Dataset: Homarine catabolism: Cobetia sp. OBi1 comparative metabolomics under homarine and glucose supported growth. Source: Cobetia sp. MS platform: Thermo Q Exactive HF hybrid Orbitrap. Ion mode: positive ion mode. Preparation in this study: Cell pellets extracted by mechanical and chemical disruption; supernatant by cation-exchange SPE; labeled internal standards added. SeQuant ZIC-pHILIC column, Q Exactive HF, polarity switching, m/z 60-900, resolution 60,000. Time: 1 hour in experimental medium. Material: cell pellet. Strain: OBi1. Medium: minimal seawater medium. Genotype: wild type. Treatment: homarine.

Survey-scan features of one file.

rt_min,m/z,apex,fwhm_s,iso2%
10.78,241.060,1.2e4,10,-
10.78,166.050,1.1e4,16,-
10.78,246.043,1.1e4,7,-
10.78,273.254,1.1e4,38,-
10.80,252.144,8.9e4,28,-
10.80,144.077,7.5e4,23,-
10.80,562.179,5.8e4,10,-
10.80,342.176,4.0e4,11,-
10.80,313.144,3.5e4,39,-
10.80,158.165,3.2e4,59,-
10.80,124.061,3.1e4,9,-
10.80,257.153,2.8e4,12,-
10.80,389.088,2.6e4,13,-
10.80,115.039,2.3e4,11,-
10.80,151.012,2.2e4,51,-
10.80,95.050,2.2e4,17,-
10.80,91.040,1.9e4,10,-
10.80,106.066,1.9e4,13,-
10.80,140.082,1.6e4,31,-
10.80,226.053,1.5e4,20,-
10.80,266.124,1.0e4,11,-
10.81,69.034,8.1e4,10,-
10.81,168.066,3.0e4,13,-
10.81,822.272,2.3e4,12,-
10.81,556.140,2.1e4,8,-
10.81,186.076,2.0e4,10,-
10.81,439.193,1.8e4,15,-
10.81,120.996,1.7e4,15,-
10.81,561.181,1.7e4,5,-
10.81,114.067,1.6e4,16,-
10.81,144.081,1.6e4,12,-
10.81,91.042,1.5e4,16,-
10.81,370.963,1.5e4,14,-
10.81,212.213,1.4e4,22,-
10.81,111.081,1.4e4,19,-
10.81,68.050,1.3e4,8,-
10.81,105.069,1.3e4,10,-
10.81,180.982,1.1e4,35,-
10.81,123.483,9.6e3,6,-
10.83,69.045,3.5e4,20,-
10.83,260.054,3.3e4,10,-
10.83,142.086,2.5e4,69,-
10.83,179.074,2.5e4,10,-
10.83,233.113,2.2e4,13,-
10.83,120.011,1.9e4,11,-
10.83,227.103,1.7e4,10,-
10.83,104.017,1.5e4,11,-
10.83,233.066,1.5e4,10,-
10.83,244.191,1.4e4,18,-
10.83,141.114,1.2e4,8,-
10.83,273.109,1.0e4,8,-
10.84,356.155,4.1e4,14,-
10.84,91.055,2.3e4,19,-
10.84,195.123,2.0e4,47,-
10.84,126.066,1.8e4,19,-
10.84,94.071,1.7e4,13,-
10.86,102.055,8.5e4,15,-
10.86,190.050,4.9e4,66,-
10.86,365.094,3.2e4,14,-
10.86,82.066,2.6e4,17,-
10.86,127.050,2.3e4,37,-
10.86,144.138,2.0e4,22,-
10.86,100.051,1.5e4,20,-
10.86,178.058,1.5e4,10,-
10.86,61.068,1.3e4,15,-
10.86,173.129,1.2e4,44,-
10.86,154.087,1.1e4,48,-
10.87,388.145,5.2e4,12,-
10.87,292.140,4.5e4,10,-
10.87,390.088,4.1e4,15,-
10.87,92.071,2.8e4,227,-
10.87,132.077,2.4e4,12,-
10.87,245.096,1.6e4,22,-
10.87,131.047,1.5e4,6,-
10.89,222.097,4.0e4,10,-
10.89,188.056,3.1e4,9,-
10.89,468.065,3.0e4,10,-
10.89,95.086,2.1e4,21,-
10.89,473.021,1.8e4,10,-
10.89,220.133,1.6e4,15,-
10.89,112.040,1.6e4,8,-
10.89,151.096,1.5e4,9,-
10.91,148.074,4.5e4,10,-
10.91,106.052,4.2e4,10,-
10.91,284.197,3.7e4,30,-
10.91,666.133,3.2e4,10,-
10.91,827.216,2.9e4,6,-
10.91,843.193,2.3e4,17,-
10.91,632.171,2.0e4,14,-
10.91,256.166,1.4e4,20,-
10.91,117.103,1.3e4,53,-
10.92,147.055,3.8e4,47,-
10.92,156.066,3.4e4,10,-
10.92,127.087,2.7e4,35,-
10.92,113.046,2.5e4,36,-
10.92,123.081,1.8e4,15,-
10.92,245.042,1.7e4,6,-
10.92,311.124,1.7e4,7,-
10.94,637.126,8.4e4,8,-
10.94,575.119,3.0e4,11,-
